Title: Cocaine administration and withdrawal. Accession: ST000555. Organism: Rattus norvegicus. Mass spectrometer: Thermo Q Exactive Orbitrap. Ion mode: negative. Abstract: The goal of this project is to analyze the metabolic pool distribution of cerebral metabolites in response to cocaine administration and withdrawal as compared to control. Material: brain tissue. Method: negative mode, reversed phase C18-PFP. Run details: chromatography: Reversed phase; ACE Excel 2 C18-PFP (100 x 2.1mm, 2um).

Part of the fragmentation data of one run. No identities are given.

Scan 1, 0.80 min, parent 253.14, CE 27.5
Mid [4-15%]:
86.99, 91.05, 130.95, 148.92, 151.02
High [15-50%]:
88.96, 100.98, 112.91, 119.03, 142.99
Top [>50%]:
160.90, 179.03

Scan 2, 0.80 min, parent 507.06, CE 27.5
Top [>50%]:
253.23

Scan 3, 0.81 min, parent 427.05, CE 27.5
Mid [4-15%]:
131.02
Top [>50%]:
173.14

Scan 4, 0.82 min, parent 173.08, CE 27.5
Mid [4-15%]:
154.95
High [15-50%]:
173.08
Top [>50%]:
131.03

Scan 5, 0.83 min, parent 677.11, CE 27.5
Mid [4-15%]:
220.97, 484.99
High [15-50%]:
341.02, 425.00
Top [>50%]:
503.17

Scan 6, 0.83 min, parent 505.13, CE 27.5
Mid [4-15%]:
160.92, 162.01, 220.97, 222.15, 280.86, 281.99, 325.09, 485.51, 486.13
High [15-50%]:
178.89, 180.02, 323.13, 425.31, 426.02
Top [>50%]:
324.13, 340.95, 341.99

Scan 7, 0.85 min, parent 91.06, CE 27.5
Low [<4%]:
89.02
Mid [4-15%]:
58.99, 71.00
Top [>50%]:
90.91

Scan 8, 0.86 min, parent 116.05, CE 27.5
Top [>50%]:
116.10

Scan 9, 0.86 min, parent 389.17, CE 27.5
High [15-50%]:
164.97, 285.05, 327.97
Top [>50%]:
372.07

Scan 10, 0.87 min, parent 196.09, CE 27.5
Mid [4-15%]:
110.07, 129.07, 152.03, 164.89, 178.04
High [15-50%]:
133.94
Top [>50%]:
154.00

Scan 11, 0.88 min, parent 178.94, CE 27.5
Low [<4%]:
134.86, 137.08, 142.96
Mid [4-15%]:
150.92, 160.96
High [15-50%]:
135.94
Top [>50%]:
178.96

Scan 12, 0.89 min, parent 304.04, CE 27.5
Mid [4-15%]:
176.10, 193.04
High [15-50%]:
206.01
Top [>50%]:
109.94

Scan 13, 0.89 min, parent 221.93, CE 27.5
Mid [4-15%]:
64.02, 137.07, 142.04, 157.91, 193.04, 204.10
Top [>50%]:
79.00, 180.06

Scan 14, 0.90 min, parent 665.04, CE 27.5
Mid [4-15%]:
424.28, 443.01, 502.94, 605.09
High [15-50%]:
341.04, 383.12, 425.04
Top [>50%]:
587.08, 646.94

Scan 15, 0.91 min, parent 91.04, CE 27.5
Mid [4-15%]:
59.06, 70.95, 89.00
Top [>50%]:
90.96

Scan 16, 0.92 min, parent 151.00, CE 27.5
Low [<4%]:
107.96
Top [>50%]:
150.95

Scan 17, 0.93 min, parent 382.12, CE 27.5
Mid [4-15%]:
115.00, 133.96, 207.15, 266.16, 364.09
High [15-50%]:
250.04
Top [>50%]:
206.04

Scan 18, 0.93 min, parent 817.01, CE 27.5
Mid [4-15%]:
340.97, 424.97, 545.26, 587.13
High [15-50%]:
503.01, 605.02
Top [>50%]:
665.07

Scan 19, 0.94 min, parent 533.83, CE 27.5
Top [>50%]:
382.11

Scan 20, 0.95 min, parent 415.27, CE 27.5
Mid [4-15%]:
143.02, 219.08, 221.16, 235.06, 263.09
High [15-50%]:
160.91, 253.19
Top [>50%]:
178.98, 261.96

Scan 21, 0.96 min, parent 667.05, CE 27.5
Mid [4-15%]:
221.12, 323.07, 425.87, 545.18, 546.23, 586.93, 588.08
High [15-50%]:
341.95, 424.77, 605.02, 606.03
Top [>50%]:
340.95, 502.96, 504.06

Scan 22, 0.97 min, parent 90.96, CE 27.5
Mid [4-15%]:
58.86, 70.96, 89.00
Top [>50%]:
90.87

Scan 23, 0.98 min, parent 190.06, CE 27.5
Mid [4-15%]:
89.00
Top [>50%]:
145.92

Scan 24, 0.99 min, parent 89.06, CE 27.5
Low [<4%]:
71.01
Top [>50%]:
89.01

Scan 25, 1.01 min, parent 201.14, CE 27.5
Top [>50%]:
155.94

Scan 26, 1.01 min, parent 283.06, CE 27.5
Top [>50%]:
150.92

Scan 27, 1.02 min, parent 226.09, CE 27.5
Mid [4-15%]:
89.00, 110.06, 128.00, 163.82, 209.16
High [15-50%]:
146.02, 153.95, 165.09, 182.07
Top [>50%]:
208.03

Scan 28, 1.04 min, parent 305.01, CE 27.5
Top [>50%]:
111.04

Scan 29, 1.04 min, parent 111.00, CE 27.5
Top [>50%]:
111.04

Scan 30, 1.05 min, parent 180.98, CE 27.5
Mid [4-15%]:
122.03, 136.87
Top [>50%]:
137.94, 180.96
